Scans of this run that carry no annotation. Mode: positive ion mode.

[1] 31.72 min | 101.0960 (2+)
53.003:6 55.055:34 56.050:10 57.070:100 59.061:56 60.045:13 72.081:6 83.049:3 84.044:4 119.019:63

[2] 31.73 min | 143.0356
83.085:3 97.101:2 101.008:17 102.009:7 119.019:100 120.019:35 125.107:3 137.029:31 138.030:12 143.035:24

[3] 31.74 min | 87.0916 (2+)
53.039:1 58.065:1 59.049:3 59.061:4 69.034:2 70.065:58 87.092:100

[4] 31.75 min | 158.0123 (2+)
56.965:8 72.081:1 98.975:100 116.972:21 116.986:98 131.995:3 134.959:2 134.996:51 152.969:9 153.007:5

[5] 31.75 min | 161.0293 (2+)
87.044:5 101.008:14 119.019:100 120.020:4 133.065:3 137.029:32 143.035:6 161.030:6 179.040:6 179.057:3

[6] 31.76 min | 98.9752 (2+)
56.965:100 57.045:3 71.049:3 74.975:1 81.070:1 82.065:1 98.975:47 116.986:46

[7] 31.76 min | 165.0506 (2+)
69.034:15 95.085:4 96.995:4 101.008:17 109.101:4 119.019:72 124.024:8 137.030:24 142.035:100 160.046:23

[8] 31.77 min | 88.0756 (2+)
56.050:1 60.045:2 70.065:31 71.049:2 71.068:4 72.998:4 88.076:100

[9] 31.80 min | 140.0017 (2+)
56.965:14 98.975:100 116.986:82 123.055:1 134.996:51 153.007:4

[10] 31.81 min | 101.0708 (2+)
53.003:7 55.055:35 56.050:9 57.070:100 59.049:8 59.061:55 60.045:12 72.081:6 101.071:13 119.019:55

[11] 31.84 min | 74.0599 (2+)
56.050:17 57.034:26 74.060:100

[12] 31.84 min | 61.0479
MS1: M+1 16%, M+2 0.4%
61.042:17 61.048:100

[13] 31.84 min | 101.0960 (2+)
53.003:6 55.055:33 56.050:11 57.070:100 59.049:9 59.061:59 60.045:15 72.081:6 84.044:5 119.019:57

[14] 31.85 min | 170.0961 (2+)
59.061:2 68.049:2 70.065:4 92.049:8 93.057:7 111.092:26 112.076:1 170.096:100 175.972:1

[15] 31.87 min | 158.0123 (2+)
56.965:8 57.935:2 72.081:2 98.975:100 116.002:2 116.972:22 116.986:96 134.996:57 152.969:7 153.007:6

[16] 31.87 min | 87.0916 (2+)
53.039:2 59.049:4 59.061:4 69.034:1 70.065:63 87.092:100

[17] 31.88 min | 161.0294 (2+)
87.044:5 101.008:15 119.019:100 120.019:4 133.065:2 137.029:29 143.035:6 161.030:6 179.040:6 179.057:3

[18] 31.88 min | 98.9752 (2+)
56.965:100 57.045:3 71.049:2 81.070:1 82.065:2 98.975:47 116.986:43

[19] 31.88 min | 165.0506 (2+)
69.034:15 95.085:5 101.008:12 109.101:2 119.019:74 119.086:2 124.024:8 137.030:24 142.035:100 160.046:23

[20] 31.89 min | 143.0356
83.085:3 97.101:3 101.008:19 102.009:6 119.019:100 120.019:35 125.107:4 137.029:34 138.030:11 143.035:24

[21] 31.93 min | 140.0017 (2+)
56.965:16 98.975:100 112.011:1 116.986:88 134.996:52 148.647:1 153.007:7

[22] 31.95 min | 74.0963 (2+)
56.050:6 57.034:11 74.096:100

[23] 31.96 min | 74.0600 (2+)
56.050:17 57.034:30 59.037:1 74.060:100

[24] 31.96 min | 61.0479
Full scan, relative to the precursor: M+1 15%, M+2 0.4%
61.042:17 61.048:100

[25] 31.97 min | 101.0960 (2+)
53.003:6 55.055:33 56.050:10 57.070:100 59.049:7 59.061:53 60.045:13 72.081:7 84.044:4 119.019:56

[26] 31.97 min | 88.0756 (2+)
53.039:1 56.050:1 60.045:2 70.065:33 71.049:2 71.068:2 72.998:4 76.515:1 88.076:100

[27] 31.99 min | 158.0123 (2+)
56.965:8 72.081:3 98.975:100 116.002:2 116.972:20 116.986:94 131.995:3 134.996:55 152.969:9 153.007:7

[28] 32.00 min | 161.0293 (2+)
87.044:5 101.008:15 119.019:100 120.019:4 133.065:2 137.029:35 143.035:7 161.030:6 179.040:8 179.057:3

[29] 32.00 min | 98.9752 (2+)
56.965:100 57.045:3 71.049:2 74.975:1 81.070:1 82.065:1 98.975:47 116.986:40

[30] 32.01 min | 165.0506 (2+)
57.070:3 69.034:17 96.995:4 101.008:15 109.101:3 119.019:81 124.024:9 137.030:26 142.035:100 160.045:21

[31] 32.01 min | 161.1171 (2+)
82.998:1 87.044:6 101.008:18 119.019:100 120.019:3 133.065:3 137.029:32 143.035:8 179.040:6 179.057:3

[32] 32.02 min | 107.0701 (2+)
59.557:3 63.044:7 79.054:4 89.060:100 91.054:4 92.990:3 97.660:3 97.849:2 110.709:3 113.640:3

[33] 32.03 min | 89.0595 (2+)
51.360:3 51.635:2 58.029:26 59.692:3 61.782:2 71.068:3 72.044:16 72.081:31 78.498:3 89.060:100

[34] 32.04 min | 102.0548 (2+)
56.050:100 57.070:4 58.065:2 58.073:5 59.061:1 60.045:9 74.060:4 84.044:25 102.055:21

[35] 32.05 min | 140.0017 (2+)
56.965:18 98.975:100 116.986:90 134.996:50 153.007:4

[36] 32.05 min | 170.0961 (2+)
59.060:2 68.049:2 70.065:4 92.049:10 93.057:8 111.092:29 112.076:1 170.096:100

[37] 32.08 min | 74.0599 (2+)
56.050:16 57.034:33 74.060:100

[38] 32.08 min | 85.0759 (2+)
57.070:2 57.145:2 58.065:14 67.054:15 68.050:28 78.383:2 85.076:100 88.330:2 94.360:2 104.114:2

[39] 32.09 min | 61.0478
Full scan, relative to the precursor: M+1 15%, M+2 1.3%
61.042:17 61.048:100

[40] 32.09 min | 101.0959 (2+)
53.003:7 55.055:32 56.050:9 57.070:100 59.049:8 59.061:48 60.045:14 72.081:6 83.049:4 119.019:50

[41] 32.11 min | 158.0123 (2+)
56.965:8 93.956:2 98.975:100 116.972:20 116.986:87 131.995:2 134.996:49 152.969:7 153.007:5

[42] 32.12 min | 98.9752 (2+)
56.965:100 57.045:4 71.049:3 74.975:1 81.070:1 82.065:1 98.975:50 116.986:40

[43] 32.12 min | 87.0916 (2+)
53.039:1 59.049:3 59.061:4 69.034:1 70.065:61 87.092:100

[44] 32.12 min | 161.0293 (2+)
87.044:5 101.008:16 119.019:100 120.019:4 133.065:3 137.029:36 143.035:7 161.030:6 179.040:7 179.057:4

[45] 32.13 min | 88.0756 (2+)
56.050:1 60.045:3 70.065:31 71.049:2 71.069:3 72.998:3 88.076:100

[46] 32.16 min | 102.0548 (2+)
56.050:100 57.070:4 58.065:1 58.073:4 60.045:7 60.064:1 74.060:4 84.044:26 84.081:2 102.055:19

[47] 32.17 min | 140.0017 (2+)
56.965:16 98.975:100 116.986:98 134.996:52 153.007:6 153.986:1

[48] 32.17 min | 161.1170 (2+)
82.998:1 87.044:7 101.008:17 119.019:100 120.019:3 133.065:3 137.029:32 143.035:7 179.040:6 179.057:3

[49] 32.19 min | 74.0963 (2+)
56.050:5 57.034:11 74.096:100

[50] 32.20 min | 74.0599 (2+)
56.050:14 57.034:30 74.060:100

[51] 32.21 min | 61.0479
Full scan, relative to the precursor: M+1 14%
61.042:17 61.048:100

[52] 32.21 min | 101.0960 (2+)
53.003:7 55.055:33 56.050:9 57.070:100 59.049:7 59.061:51 60.045:12 72.081:6 84.044:5 119.019:46

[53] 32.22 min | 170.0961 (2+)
59.061:2 68.050:2 70.065:4 92.049:8 93.057:8 111.092:27 112.075:1 153.070:1 170.096:100 175.972:1

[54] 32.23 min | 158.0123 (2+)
56.965:6 57.935:2 72.081:2 98.975:100 116.002:2 116.972:17 116.986:92 134.996:52 152.969:9 153.007:8

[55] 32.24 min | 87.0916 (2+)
53.039:2 58.065:1 59.049:2 59.061:4 69.034:1 70.065:59 87.092:100

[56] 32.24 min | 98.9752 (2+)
56.965:100 57.045:3 71.049:3 74.975:1 82.065:1 98.975:47 116.986:43

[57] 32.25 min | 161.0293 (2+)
87.044:6 101.008:13 119.019:100 120.019:3 133.065:3 137.029:35 143.035:7 161.030:7 179.040:6 179.057:2

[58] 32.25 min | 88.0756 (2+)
56.050:1 56.965:1 60.045:3 70.065:30 71.049:2 71.069:3 72.998:3 76.515:1 88.076:100

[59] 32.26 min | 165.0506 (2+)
69.034:23 95.085:3 96.995:7 101.008:14 109.101:6 119.019:82 124.024:11 137.030:24 142.035:100 160.045:23

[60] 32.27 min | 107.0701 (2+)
53.505:3 55.383:3 63.044:13 68.355:3 79.054:5 89.060:100 91.054:5 104.159:3 105.070:3 107.070:4

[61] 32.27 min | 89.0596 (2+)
57.515:3 58.029:26 67.303:3 71.069:7 72.044:4 72.081:30 72.393:3 89.060:100 102.379:3 106.788:3

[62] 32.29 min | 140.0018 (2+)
56.965:18 70.000:1 98.975:100 116.986:90 134.996:51 153.007:6

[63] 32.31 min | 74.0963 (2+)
56.050:6 57.034:11 74.096:100

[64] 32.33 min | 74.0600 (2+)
56.050:17 57.034:30 74.060:100

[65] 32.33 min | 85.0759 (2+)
56.050:2 57.034:2 57.070:2 58.065:20 67.054:12 68.050:34 71.890:2 74.228:2 74.690:2 85.076:100

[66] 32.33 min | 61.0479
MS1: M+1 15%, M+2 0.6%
61.042:16 61.048:100

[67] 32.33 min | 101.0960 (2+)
53.003:7 55.055:34 56.050:12 57.070:100 59.061:55 60.045:14 72.081:7 83.049:3 84.044:4 119.019:45

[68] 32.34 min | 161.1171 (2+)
87.044:6 101.008:15 105.070:2 119.019:100 120.020:4 133.065:3 137.030:31 143.035:6 179.040:6 179.057:2

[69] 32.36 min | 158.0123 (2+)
56.965:7 93.956:2 98.975:100 116.972:18 116.986:97 131.995:2 134.959:2 134.996:55 152.969:6 153.007:6

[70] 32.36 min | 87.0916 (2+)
53.039:1 58.065:1 59.049:3 59.061:4 70.065:63 87.092:100

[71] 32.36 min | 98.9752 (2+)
56.965:100 57.045:3 71.049:3 74.975:1 81.070:2 98.975:47 116.986:43

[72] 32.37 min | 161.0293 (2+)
87.044:6 101.008:16 119.019:100 120.019:4 133.065:2 137.029:35 143.036:7 161.030:6 179.040:6 179.057:4

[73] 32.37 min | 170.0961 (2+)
59.061:2 68.050:2 70.065:3 92.049:8 93.057:9 111.092:22 112.076:1 153.070:1 170.096:100

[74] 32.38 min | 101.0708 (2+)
53.003:6 55.055:35 56.050:11 57.070:100 59.049:8 59.061:54 60.045:13 72.081:6 101.071:14 119.019:52

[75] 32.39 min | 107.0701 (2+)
62.879:2 63.044:11 69.809:2 73.572:2 78.380:2 79.054:3 89.060:100 91.054:12 96.339:3 107.070:4

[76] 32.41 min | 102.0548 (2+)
56.050:100 57.070:4 58.065:2 58.073:4 59.061:1 60.045:8 74.060:5 84.044:25 84.081:2 102.055:19

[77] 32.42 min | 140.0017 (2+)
56.965:15 68.280:1 68.997:1 75.470:1 98.975:100 112.011:1 116.986:99 134.996:55 153.007:9

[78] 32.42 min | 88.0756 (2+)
56.050:1 60.045:2 70.065:32 71.049:3 71.068:3 72.998:2 88.076:100

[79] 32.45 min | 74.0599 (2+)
56.050:17 57.034:28 74.060:100

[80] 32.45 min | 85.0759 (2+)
56.050:2 57.034:2 58.065:14 60.565:2 65.327:2 67.054:10 68.050:35 71.660:2 82.276:2 85.076:100

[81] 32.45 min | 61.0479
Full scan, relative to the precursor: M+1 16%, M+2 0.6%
61.042:17 61.048:100

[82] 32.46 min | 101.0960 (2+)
53.003:7 55.055:30 56.050:10 57.070:100 59.049:7 59.061:55 60.045:11 72.081:5 84.044:4 119.019:45

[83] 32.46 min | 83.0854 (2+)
53.002:3 53.039:2 55.055:100 56.050:22 59.521:1 71.029:1 83.085:8

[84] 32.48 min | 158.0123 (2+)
56.965:8 93.956:2 98.975:100 116.002:2 116.972:19 116.986:93 131.995:2 134.996:50 152.969:7 153.007:6

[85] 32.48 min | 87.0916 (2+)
53.039:2 58.065:1 59.049:3 59.061:4 69.034:2 70.065:60 87.092:100

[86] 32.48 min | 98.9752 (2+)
56.965:100 57.045:3 71.049:3 81.070:1 98.975:44 116.986:42

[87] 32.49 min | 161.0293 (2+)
87.044:6 101.008:13 119.019:100 120.019:3 133.065:3 137.029:38 143.035:6 161.030:5 179.040:8 179.057:3

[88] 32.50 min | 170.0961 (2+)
59.061:2 68.050:3 70.065:5 92.049:9 93.057:9 111.092:26 112.075:1 152.071:1 170.096:100 175.972:1

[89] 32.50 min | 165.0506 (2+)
57.070:3 69.034:23 95.085:6 96.995:8 101.008:12 119.019:76 124.024:9 137.029:25 142.035:100 160.045:28

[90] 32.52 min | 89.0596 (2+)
58.029:23 63.672:2 71.069:5 72.044:14 72.081:23 74.179:3 87.083:3 89.060:100 93.500:3 97.147:3

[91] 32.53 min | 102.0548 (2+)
56.050:100 57.070:4 58.065:2 58.073:4 60.045:8 74.060:5 84.044:31 84.081:1 102.055:21

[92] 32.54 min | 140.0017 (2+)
56.965:13 63.770:1 98.060:1 98.975:100 100.024:1 116.986:97 124.782:1 134.996:49 144.870:1 153.007:6

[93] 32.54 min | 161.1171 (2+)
87.044:7 101.008:15 105.070:1 119.019:100 120.019:4 133.065:3 137.029:33 143.035:8 179.040:6 179.057:3

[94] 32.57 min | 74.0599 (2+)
56.050:16 57.034:28 74.060:100

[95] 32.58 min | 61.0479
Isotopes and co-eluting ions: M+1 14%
61.042:17 61.048:100

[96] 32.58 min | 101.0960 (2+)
53.003:7 55.055:35 56.050:9 57.070:100 59.049:8 59.061:52 60.045:14 72.081:6 84.044:4 119.019:48

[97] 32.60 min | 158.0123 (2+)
56.965:9 57.935:2 72.081:2 98.975:100 116.002:2 116.972:16 116.986:87 134.996:50 152.969:7 153.007:7

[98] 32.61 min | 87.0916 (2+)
53.039:1 59.049:3 59.061:5 69.033:1 70.065:60 87.092:100

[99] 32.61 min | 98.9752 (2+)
56.965:100 57.045:3 71.049:3 74.975:1 82.065:1 98.975:45 116.986:42

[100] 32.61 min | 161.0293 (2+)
87.044:6 101.008:13 119.019:100 120.020:4 133.065:4 137.029:35 143.035:7 161.030:4 179.040:8 179.057:2

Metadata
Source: Mus musculus
MS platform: Thermo Exactive Plus Orbitrap
This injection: treatment: cystine starvation plus LPS; material: bone marrow-derived macrophages; time: 9 h; genotype: wild type; method: HILIC, positive mode; chromatography: HILIC; XBridge BEH Amide (150 x 2.1mm, 2.5um)
Project: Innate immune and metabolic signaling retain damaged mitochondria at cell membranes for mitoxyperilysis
